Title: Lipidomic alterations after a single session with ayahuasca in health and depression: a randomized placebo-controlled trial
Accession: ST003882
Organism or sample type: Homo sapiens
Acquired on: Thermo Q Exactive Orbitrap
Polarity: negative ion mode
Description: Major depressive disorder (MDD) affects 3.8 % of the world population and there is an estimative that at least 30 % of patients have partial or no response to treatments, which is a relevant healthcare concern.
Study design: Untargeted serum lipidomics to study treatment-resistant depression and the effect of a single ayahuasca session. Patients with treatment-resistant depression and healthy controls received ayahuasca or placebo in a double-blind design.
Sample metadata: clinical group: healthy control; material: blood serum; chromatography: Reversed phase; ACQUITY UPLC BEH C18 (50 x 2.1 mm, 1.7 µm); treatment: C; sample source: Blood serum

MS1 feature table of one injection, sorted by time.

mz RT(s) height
233.9785 345 8.3e4
145.0869 345 7.9e4
301.1293 345 7.8e4
523.2564 346 1.1e5
421.2994 347 1.8e5
134.8651 347 1.4e5
217.0897 347 1.4e5
465.3350 347 1.1e5
229.1442 347 8.4e4
227.0923 347 7.8e4
116.0798 347 7.7e4
360.1928 347 9.5e4
591.2796 347 9.0e4
457.2294 347 8.2e4
408.8696 348 9.9e4
189.0074 348 8.0e4
127.0764 348 7.9e4
445.2436 348 7.7e4
136.8631 349 1.0e5
172.1059 349 7.6e4
139.0230 349 7.5e4
187.1340 350 8.9e4
219.9991 350 8.9e4
217.0139 350 3.4e5
141.0226 350 2.9e5
259.1187 350 7.7e4
689.5581 351 4.5e5
690.5599 351 3.7e5
569.2222 351 1.1e5
209.0043 351 1.0e5
369.3010 351 1.0e5
661.5263 351 9.8e4
327.2540 351 7.6e4
217.1081 352 8.2e4
508.3567 352 8.1e4
547.3114 353 1.0e5
215.1652 353 9.5e4
117.0193 353 9.4e4
513.3033 353 1.1e5
290.9059 353 9.7e4
497.3143 353 7.6e4
171.0663 354 8.9e4
391.3055 354 7.4e4
382.0126 355 1.3e5
213.1134 355 8.2e4
343.1760 355 7.4e4
141.0085 356 9.1e4
147.9701 356 8.3e4
334.9928 356 8.2e4
336.9519 356 7.7e4
149.0606 356 7.4e4
227.1653 356 1.4e5
221.9993 356 1.1e5
415.2336 356 8.6e4
255.1238 356 8.5e4
229.0446 356 8.4e4
375.1659 356 8.0e4
141.0612 357 1.2e5
237.9504 357 1.1e5
318.0369 357 8.2e4
146.9599 358 1.7e5
216.9156 358 1.1e5
415.3065 359 1.7e5
216.9883 359 1.2e5
385.9704 359 1.2e5
391.3056 360 1.0e5
391.3157 361 1.1e5
285.2075 361 8.0e4
139.0230 361 7.9e4
142.0119 361 7.5e4
189.9796 361 2.5e5
434.9321 361 9.4e4
178.0955 361 8.0e4
309.2799 362 3.3e5
300.0807 362 1.0e5
218.9632 362 8.2e4
157.9941 362 8.0e4
216.9944 363 3.0e5
189.0073 363 8.2e4
113.0608 364 1.1e5
356.9771 364 8.9e4
301.1291 364 8.8e4
255.9605 364 8.7e4
227.1289 365 1.1e5
371.1704 365 9.3e4
412.8737 366 9.9e4
259.1190 366 8.3e4
543.2296 366 7.8e4
217.0870 367 1.4e5
243.9531 367 1.2e5
147.0143 367 7.7e4
358.9506 367 7.5e4
146.9608 367 1.5e5
149.0607 368 9.0e4
211.9313 368 8.5e4
217.0125 369 2.7e5
480.3093 369 1.5e5
275.0262 369 9.7e4
141.0112 369 2.6e5
330.9560 369 1.4e5
